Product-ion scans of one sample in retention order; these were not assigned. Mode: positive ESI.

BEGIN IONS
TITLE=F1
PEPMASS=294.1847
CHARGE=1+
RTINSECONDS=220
90.9779 46
93.0707 8
107.0867 8
119.0865 7
158.9653 18
209.0985 10
237.0910 62
255.0931 20
273.0561 7
273.0798 17
273.1023 66
277.1822 12
291.1110 100
294.1837 65
END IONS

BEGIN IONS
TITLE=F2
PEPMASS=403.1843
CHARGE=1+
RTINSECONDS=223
266.0852 14
267.0870 2
284.0920 14
285.0961 2
312.0909 63
312.1273 26
313.0942 14
313.1306 6
330.0584 5
330.0967 100
331.1003 24
332.1065 2
358.1273 15
359.1362 5
END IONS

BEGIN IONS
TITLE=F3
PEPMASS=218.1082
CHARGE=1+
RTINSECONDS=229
82.9459 1
119.0868 1
154.9429 1
159.0817 2
172.9547 5
177.1287 1
187.1872 1
190.9647 2
194.0692 1
194.9445 2
203.0854 21
203.1455 4
204.0916 4
218.1086 100
END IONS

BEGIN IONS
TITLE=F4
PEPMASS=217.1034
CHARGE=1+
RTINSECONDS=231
92.0541 9
109.1024 3
135.1178 4
154.9433 3
155.0717 4
172.9529 20
173.1369 3
176.1484 4
190.9645 4
191.0627 3
194.9449 8
203.0883 18
203.1459 4
217.1043 100
END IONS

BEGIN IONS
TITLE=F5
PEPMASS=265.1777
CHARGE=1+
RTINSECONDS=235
89.0609 45
95.0866 100
123.0810 51
133.1022 54
203.1460 49
221.1560 75
247.1718 59
248.1761 56
249.1883 78
END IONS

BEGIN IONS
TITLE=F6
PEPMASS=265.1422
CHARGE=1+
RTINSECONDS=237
81.0709 3
84.9603 3
93.0714 3
109.1023 5
121.1028 3
133.1028 3
219.0921 7
220.9091 4
221.1182 7
243.0932 3
247.1717 5
249.1870 4
265.1454 100
END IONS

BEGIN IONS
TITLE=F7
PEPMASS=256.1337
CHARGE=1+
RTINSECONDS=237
81.0711 5
84.9608 6
89.0607 4
95.0867 6
107.0870 3
109.1026 5
113.9656 5
121.1023 5
133.1028 4
140.0682 100
232.9296 6
237.1521 3
250.9432 4
256.1342 42
END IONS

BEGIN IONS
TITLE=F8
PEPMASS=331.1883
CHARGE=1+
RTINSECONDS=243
95.0866 5
157.1024 6
203.1064 100
204.1129 6
215.1088 6
246.7506 5
267.1778 5
273.1508 5
284.0954 6
285.0977 5
285.1884 5
287.1672 7
308.9060 21
313.1829 7
END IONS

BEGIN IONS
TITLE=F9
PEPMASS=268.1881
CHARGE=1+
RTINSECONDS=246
81.0710 12
83.0868 5
90.9779 5
93.0710 6
95.0869 6
107.0867 4
109.1024 6
119.0866 7
121.1024 5
135.1185 4
205.1610 6
250.1775 100
251.1633 6
251.1846 14
END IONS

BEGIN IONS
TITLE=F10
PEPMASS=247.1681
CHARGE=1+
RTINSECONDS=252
95.0869 3
121.1028 3
123.0820 3
123.1178 2
124.0870 100
125.0608 2
125.0906 8
135.1184 3
147.0820 3
148.0884 3
165.1153 3
201.1653 2
229.1589 6
247.1688 61
END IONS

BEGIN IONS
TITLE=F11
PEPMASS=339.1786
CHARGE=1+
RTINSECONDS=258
95.0867 3
227.1828 7
243.0710 6
245.1915 2
259.2086 4
269.0867 2
281.0857 4
287.2043 3
299.0943 11
305.2108 16
317.1039 18
318.1135 2
323.2215 17
339.1783 100
END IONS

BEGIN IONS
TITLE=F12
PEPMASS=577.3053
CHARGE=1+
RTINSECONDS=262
84.0821 2
91.0557 7
105.0714 7
117.0700 6
155.0853 2
191.0856 3
233.1322 15
234.1355 3
278.1483 3
278.1614 5
278.1901 100
279.1934 25
280.1971 2
285.0141 1
END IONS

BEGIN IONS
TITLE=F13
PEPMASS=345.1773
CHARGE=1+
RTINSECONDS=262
116.0722 2
241.2380 2
268.0965 100
269.1000 20
270.1062 2
286.0777 2
286.1072 46
287.1104 11
298.1125 3
300.1224 12
301.1260 3
END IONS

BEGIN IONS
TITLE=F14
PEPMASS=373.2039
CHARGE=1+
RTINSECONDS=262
81.0712 6
90.9781 17
158.9653 5
217.1256 12
268.0965 65
269.1049 12
286.1070 33
299.1320 6
300.1291 16
309.1875 17
327.1577 5
327.1935 74
328.2017 17
373.1984 100
END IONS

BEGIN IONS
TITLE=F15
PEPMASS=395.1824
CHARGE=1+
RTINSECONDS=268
78.0114 1
101.0611 3
116.1091 1
118.0865 87
119.0914 3
135.1184 1
140.0694 1
171.1376 2
337.7469 1
359.1790 2
366.2071 1
379.3134 13
395.1823 100
END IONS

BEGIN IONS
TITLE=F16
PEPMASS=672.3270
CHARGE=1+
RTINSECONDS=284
268.0964 100
269.0996 20
270.1027 1
286.1070 42
287.1102 8
314.1381 44
315.1414 10
END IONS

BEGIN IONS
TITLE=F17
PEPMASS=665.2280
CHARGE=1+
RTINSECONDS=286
336.1200 17
337.1299 4
352.0935 100
353.0571 1
353.0969 22
354.0946 6
END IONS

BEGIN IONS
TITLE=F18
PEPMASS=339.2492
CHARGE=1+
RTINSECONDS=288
81.0712 5
95.0860 8
109.1024 5
241.1945 7
259.2097 9
268.0969 11
277.2166 12
281.1205 12
286.1103 5
287.2003 16
299.1295 20
305.2107 18
323.2264 6
339.2501 100
END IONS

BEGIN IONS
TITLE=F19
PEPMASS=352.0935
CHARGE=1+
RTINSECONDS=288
95.0869 13
109.1023 7
230.1401 27
268.0967 36
271.2091 7
305.0848 17
306.9090 12
314.0917 33
316.0864 22
319.1020 33
328.1021 24
333.1116 100
336.1272 19
342.1165 67
END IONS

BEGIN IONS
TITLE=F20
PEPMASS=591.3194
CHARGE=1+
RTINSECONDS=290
91.0551 3
91.0595 5
105.0702 6
117.0715 7
191.0881 3
233.1324 14
234.1354 3
239.0956 3
278.1900 100
279.1933 24
285.0100 4
299.0618 3
336.1196 7
355.0696 11
END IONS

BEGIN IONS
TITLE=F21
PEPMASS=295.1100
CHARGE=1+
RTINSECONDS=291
85.0289 10
116.9735 12
149.0254 9
165.0384 12
174.9900 10
177.0055 10
221.1170 14
249.0781 54
250.0814 9
254.0880 15
267.0894 11
272.0940 100
273.1017 18
274.0948 19
END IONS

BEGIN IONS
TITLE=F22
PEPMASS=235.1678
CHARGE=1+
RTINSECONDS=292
81.0712 36
90.9781 34
95.0869 49
107.0871 37
109.1027 41
113.9653 26
121.1028 42
123.0819 27
135.1187 30
172.9765 100
179.1093 64
190.9893 74
211.9436 29
213.9225 63
END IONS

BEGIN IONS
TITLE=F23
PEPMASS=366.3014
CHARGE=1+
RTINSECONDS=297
95.0871 25
109.1028 25
257.2283 18
259.2086 12
287.2052 28
303.2004 22
303.2372 49
305.2158 31
320.2310 19
325.1768 44
327.1598 15
327.1920 68
345.1418 21
366.3029 100
END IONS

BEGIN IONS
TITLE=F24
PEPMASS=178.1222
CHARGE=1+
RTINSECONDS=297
81.0712 3
91.0556 12
95.0870 7
109.1028 5
113.9641 4
119.0493 40
119.0872 5
120.0541 4
121.1029 3
128.9526 3
137.0977 5
155.9767 8
161.1346 4
178.1252 100
END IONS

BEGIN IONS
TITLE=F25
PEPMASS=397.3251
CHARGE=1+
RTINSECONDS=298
85.0661 1
86.0979 1
109.1028 1
213.0581 3
296.2949 6
321.3288 2
351.1625 1
353.1785 1
357.2079 2
379.2691 6
379.3135 100
380.3163 35
381.3177 6
397.3251 40
END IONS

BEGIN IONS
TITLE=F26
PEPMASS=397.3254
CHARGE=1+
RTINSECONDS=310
81.0699 1
95.0861 4
101.0707 1
296.2944 53
311.1984 6
321.3255 2
335.1659 6
353.1750 4
357.1480 3
357.2018 5
379.3134 100
380.3160 41
381.3148 6
397.3242 38
END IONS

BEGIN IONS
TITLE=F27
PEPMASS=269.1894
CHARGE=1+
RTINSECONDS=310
81.0704 24
85.0653 49
95.0859 38
109.1015 27
123.1169 23
151.1119 17
175.1143 17
183.1167 27
209.1324 100
210.1393 20
225.1636 55
251.1822 37
251.2044 36
253.1838 19
END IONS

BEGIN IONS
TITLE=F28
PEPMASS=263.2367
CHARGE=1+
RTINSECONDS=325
81.0705 75
83.0861 51
93.0704 24
95.0860 100
97.1016 44
107.0859 30
109.1015 70
121.1014 57
123.1171 37
135.1170 53
149.1325 45
163.1480 29
245.2263 35
247.2417 63
END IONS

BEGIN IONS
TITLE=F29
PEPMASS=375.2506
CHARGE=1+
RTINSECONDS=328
81.0701 1
83.0858 1
95.0860 1
107.0495 1
107.0853 1
109.1014 1
249.1092 1
263.2366 1
308.0879 1
335.2547 1
336.1203 32
375.2503 100
END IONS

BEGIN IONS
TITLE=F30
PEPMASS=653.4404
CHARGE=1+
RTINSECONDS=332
189.0056 5
215.0611 6
336.1263 5
337.1819 14
343.2232 5
351.1604 12
353.1767 38
354.1870 10
355.1912 14
369.1793 6
371.1877 100
372.1908 35
373.1893 20
653.4362 19
END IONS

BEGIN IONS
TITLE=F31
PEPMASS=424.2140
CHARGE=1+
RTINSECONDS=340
109.1016 4
149.0231 6
189.0054 5
333.1505 6
335.1666 35
336.1675 8
337.1821 100
338.1851 28
339.1847 6
353.1765 8
355.1927 90
356.1956 23
365.1908 4
378.2082 4
END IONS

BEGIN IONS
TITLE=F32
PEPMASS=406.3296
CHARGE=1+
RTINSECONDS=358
85.0773 12
89.0612 12
253.1252 22
321.1512 17
323.1669 17
325.1816 14
341.1777 20
343.1931 81
344.1966 18
360.3233 63
361.2038 39
361.3241 20
362.2129 11
406.3304 100
END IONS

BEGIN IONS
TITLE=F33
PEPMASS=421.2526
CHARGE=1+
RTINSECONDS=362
173.0132 10
174.9900 17
177.0082 12
189.0055 19
335.1661 24
337.1821 20
339.1970 17
355.1929 27
357.2083 100
358.2115 28
359.2094 31
375.2178 49
376.2211 15
377.2201 18
END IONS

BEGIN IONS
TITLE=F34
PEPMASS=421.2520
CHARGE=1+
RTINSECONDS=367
173.0133 11
174.9900 15
177.0056 11
189.0056 21
335.1664 17
337.1822 20
339.1980 14
355.1928 22
357.2085 100
358.2116 27
359.2093 30
375.2184 49
376.2213 12
377.2202 22
END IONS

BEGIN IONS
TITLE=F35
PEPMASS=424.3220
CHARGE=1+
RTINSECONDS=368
112.0873 7
118.9679 6
175.0085 7
176.9855 11
179.0036 8
189.0080 8
191.0012 15
337.1830 11
355.1998 8
359.2090 8
360.2134 9
361.2042 20
379.2234 12
424.3214 100
END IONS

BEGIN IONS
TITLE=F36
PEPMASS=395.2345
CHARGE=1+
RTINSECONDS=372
81.0712 26
83.0867 22
110.0728 44
116.9736 27
116.9855 13
173.0131 34
174.9921 35
189.0056 58
303.2347 33
331.1786 57
349.1943 47
349.2412 100
350.1996 15
350.2421 21
END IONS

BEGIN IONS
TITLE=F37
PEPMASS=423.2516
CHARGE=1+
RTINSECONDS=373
85.0775 26
112.0884 29
173.0108 57
174.9904 63
177.0057 44
189.0055 82
203.0237 30
337.1823 71
341.2000 40
355.1922 67
359.2089 100
360.2180 26
361.2129 36
377.2205 74
END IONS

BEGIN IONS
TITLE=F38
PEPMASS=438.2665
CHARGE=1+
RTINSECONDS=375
81.0711 5
85.0772 5
89.0608 9
95.0868 5
97.1027 4
109.1024 5
333.1782 6
351.1900 5
383.2614 4
394.4036 25
408.2645 17
410.2710 100
411.2753 32
412.2828 5
END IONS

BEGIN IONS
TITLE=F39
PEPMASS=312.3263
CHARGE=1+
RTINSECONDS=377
85.1015 1
89.0602 2
91.0546 2
102.0916 1
116.1072 1
130.1225 1
133.0862 2
149.0233 1
239.1482 2
268.0966 40
286.1072 19
312.3259 100
END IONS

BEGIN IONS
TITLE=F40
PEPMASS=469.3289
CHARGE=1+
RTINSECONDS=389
81.0135 3
83.0867 5
85.0765 49
87.0932 4
94.1092 3
95.0867 7
109.1023 4
110.0725 7
122.8678 3
154.0877 5
188.8806 3
329.1767 4
423.3677 4
469.3275 100
END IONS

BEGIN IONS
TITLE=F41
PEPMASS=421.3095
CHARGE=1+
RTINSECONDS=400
83.0866 2
85.0772 1
85.1023 1
95.0869 2
97.1025 1
109.1028 2
309.1848 4
310.1916 1
355.1978 1
357.2137 3
365.2474 18
366.2511 5
375.2202 1
421.3094 100
END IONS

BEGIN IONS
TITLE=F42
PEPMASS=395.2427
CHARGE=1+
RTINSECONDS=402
85.0770 5
95.0866 6
97.1022 6
110.0723 5
174.9917 12
189.0072 5
303.2332 6
331.1837 13
333.1750 6
349.1952 12
349.2410 29
350.2417 6
372.1970 5
395.2410 100
END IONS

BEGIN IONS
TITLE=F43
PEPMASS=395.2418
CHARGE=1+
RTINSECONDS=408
81.0709 5
83.0870 6
85.0770 6
97.1023 5
110.0726 5
174.9926 5
189.0071 8
284.2981 6
303.2326 5
331.1847 12
349.1938 8
349.2342 43
350.2416 9
395.2403 100
END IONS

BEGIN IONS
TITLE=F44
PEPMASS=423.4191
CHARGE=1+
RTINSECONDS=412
81.0712 28
83.0869 38
85.0774 23
89.0611 24
95.0870 56
97.1027 46
109.1016 41
111.1185 26
123.1185 30
189.0081 21
337.1879 26
355.1991 30
359.2156 27
423.4182 100
END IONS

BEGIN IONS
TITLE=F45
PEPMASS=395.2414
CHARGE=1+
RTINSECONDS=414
85.0772 5
85.1023 4
95.0868 5
97.1023 4
116.9731 4
174.9913 5
189.0069 8
191.0033 5
303.2335 11
331.1837 14
349.1932 13
349.2406 33
367.2071 5
395.2411 100
END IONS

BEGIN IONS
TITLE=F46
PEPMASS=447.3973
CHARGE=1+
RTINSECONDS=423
82.9898 64
83.0864 5
85.1016 100
91.0582 4
99.1180 5
110.0727 20
149.0248 9
201.1287 10
213.9026 4
270.2741 4
319.1598 8
351.9750 5
375.2209 7
393.2820 6
END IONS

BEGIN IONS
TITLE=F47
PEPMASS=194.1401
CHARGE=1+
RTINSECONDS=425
85.0766 46
97.0765 30
109.0764 34
110.0716 58
111.0919 81
112.0872 100
136.0869 79
138.1026 28
149.0821 55
150.0663 29
151.0975 33
153.1132 45
177.1133 60
194.1426 70
END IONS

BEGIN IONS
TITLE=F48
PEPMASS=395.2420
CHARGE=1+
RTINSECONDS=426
110.0726 4
145.0173 5
158.9970 5
173.0123 4
174.9923 9
177.0077 4
189.0083 10
303.2356 10
331.1774 21
333.1762 5
349.1938 13
349.2405 32
350.2416 9
395.2404 100
END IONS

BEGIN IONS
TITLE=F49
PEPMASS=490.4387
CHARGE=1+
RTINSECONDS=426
82.9898 85
85.0771 10
85.1017 100
99.1182 20
112.0882 6
113.1335 7
127.1498 7
203.9553 6
262.1882 5
382.8170 6
422.8107 8
447.3548 9
460.4967 5
485.8184 9
END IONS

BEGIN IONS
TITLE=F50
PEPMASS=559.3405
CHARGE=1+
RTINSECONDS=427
95.0498 4
112.0873 4
127.0229 4
128.9229 5
204.9542 9
222.9645 58
223.9670 4
224.9606 4
261.0164 4
279.0270 100
280.0303 13
281.0282 7
335.0895 17
336.0926 3
END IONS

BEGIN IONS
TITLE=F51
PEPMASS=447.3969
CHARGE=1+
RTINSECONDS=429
82.9898 100
85.0772 4
85.1017 83
86.1058 4
91.0585 3
99.1181 12
110.0728 13
113.1334 3
149.0248 4
167.0566 4
201.1293 4
222.9656 4
279.0313 9
319.1570 5
END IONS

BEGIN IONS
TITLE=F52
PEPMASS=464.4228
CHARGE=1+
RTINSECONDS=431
82.9898 100
85.1018 76
99.1179 10
113.1337 5
183.2129 6
189.0069 5
337.1864 8
341.2025 6
355.1982 15
359.2163 17
361.2129 7
377.2213 9
423.2715 6
447.3523 6
END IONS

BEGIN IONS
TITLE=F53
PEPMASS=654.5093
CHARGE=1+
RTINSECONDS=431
177.1298 9
191.1094 10
233.1897 45
234.1931 8
237.1118 8
295.1692 27
349.2156 13
405.3027 11
433.2721 9
563.4092 16
581.4188 9
619.4712 100
620.4747 62
637.4832 13
END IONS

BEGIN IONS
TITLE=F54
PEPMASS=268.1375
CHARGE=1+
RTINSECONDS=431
89.0602 23
95.0869 18
98.9847 62
113.9651 14
131.9759 14
133.0874 16
141.0129 19
157.0058 43
185.0007 100
195.1227 50
223.1203 19
227.1072 23
229.1220 13
268.1344 17
END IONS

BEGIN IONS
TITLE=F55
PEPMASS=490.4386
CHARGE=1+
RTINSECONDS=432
82.9899 100
83.0865 5
85.0773 8
85.1017 86
99.1180 6
110.0723 7
112.0881 4
113.1340 19
127.1495 5
333.1562 5
364.8094 4
422.8097 17
485.8185 5
END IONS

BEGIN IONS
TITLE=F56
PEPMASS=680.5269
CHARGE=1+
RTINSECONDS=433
177.1272 11
191.1095 8
233.1899 31
295.1689 16
349.2158 15
405.2995 11
433.2729 11
451.2834 10
563.4084 23
564.4220 9
581.4198 14
619.4713 100
620.4759 37
637.4833 17
END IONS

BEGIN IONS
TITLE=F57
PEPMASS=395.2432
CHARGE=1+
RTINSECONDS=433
85.0770 4
110.0722 3
158.9967 4
173.0122 3
174.9924 8
177.0070 3
189.0078 11
303.2348 9
331.1783 15
333.1766 3
349.1944 11
349.2406 36
350.2425 4
395.2401 100
END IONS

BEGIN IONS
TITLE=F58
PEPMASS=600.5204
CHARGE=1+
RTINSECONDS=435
81.0712 25
83.0870 26
95.0870 20
97.1026 29
109.1027 21
110.0716 100
111.1182 20
156.0786 8
165.1285 8
245.2306 23
263.2394 11
299.2623 7
537.4888 34
538.5033 7
END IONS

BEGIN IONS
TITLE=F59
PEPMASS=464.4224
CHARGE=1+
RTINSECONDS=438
82.9899 100
83.0865 3
85.1017 50
99.1180 5
112.0881 4
113.1340 11
173.0126 3
174.9907 4
189.0070 3
337.1870 11
355.1955 6
359.2128 11
377.2244 4
447.3559 3
END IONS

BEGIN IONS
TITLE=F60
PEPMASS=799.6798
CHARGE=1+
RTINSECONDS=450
81.0711 7
83.0868 6
85.1028 3
95.0868 13
97.1023 4
109.1023 7
137.1672 3
236.1835 3
330.1803 3
392.8789 3
523.4796 4
537.4277 3
797.0903 4
799.6786 100
END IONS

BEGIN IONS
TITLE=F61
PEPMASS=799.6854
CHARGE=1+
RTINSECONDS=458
81.0712 11
83.0868 5
95.0870 5
109.1024 4
123.1182 4
235.9058 3
251.8174 3
256.2564 3
261.8842 3
289.1604 3
535.4749 3
545.4588 3
778.6370 3
799.6781 100
END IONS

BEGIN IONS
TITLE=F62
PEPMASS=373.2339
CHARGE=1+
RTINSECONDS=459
90.9772 63
104.0260 3
112.0883 3
142.0986 3
315.1938 3
327.1922 5
327.2270 100
328.2307 24
373.2380 29
END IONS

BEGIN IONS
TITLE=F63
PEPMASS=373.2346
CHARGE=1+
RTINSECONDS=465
80.9484 26
82.9459 2
90.9771 100
124.0885 3
158.9644 14
236.9097 7
245.1953 2
283.2654 3
326.3466 3
327.1923 4
327.2267 62
328.2365 16
329.2432 2
373.2343 21
END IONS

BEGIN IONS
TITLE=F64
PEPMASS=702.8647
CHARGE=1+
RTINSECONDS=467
80.9492 11
90.9781 53
158.9640 53
216.9263 9
226.9301 5
226.9513 100
227.9580 4
294.9438 8
296.8672 8
306.8993 4
362.9259 20
430.9130 7
432.8463 2
563.5034 7
END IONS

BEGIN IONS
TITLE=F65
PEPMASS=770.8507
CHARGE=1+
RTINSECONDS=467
80.9490 14
90.9771 56
158.9640 57
216.9255 18
226.9515 100
294.9427 6
296.8701 13
317.1297 3
352.9008 4
362.9250 20
419.7949 3
430.9222 12
500.1362 3
717.5970 4
END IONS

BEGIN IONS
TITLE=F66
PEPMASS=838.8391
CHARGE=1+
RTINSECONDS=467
80.9490 23
89.0607 6
90.9771 58
158.9639 41
216.9260 32
226.9509 100
296.8717 6
306.8996 8
362.9312 8
430.9191 8
440.2157 6
475.1818 7
517.2322 8
776.8704 7
END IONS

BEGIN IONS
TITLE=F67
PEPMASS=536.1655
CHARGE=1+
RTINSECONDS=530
91.0578 14
149.0449 12
167.0554 38
223.0637 5
225.0424 5
239.0948 9
281.0502 10
299.0614 100
300.0618 31
301.0595 14
344.9756 15
359.0279 9
415.0359 12
416.0370 7
END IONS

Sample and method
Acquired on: Q Exactive
Preparation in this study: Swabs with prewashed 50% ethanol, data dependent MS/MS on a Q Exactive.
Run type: pooled QC
Title: MS Group 4 Person 4.1 through 4.4
MassIVE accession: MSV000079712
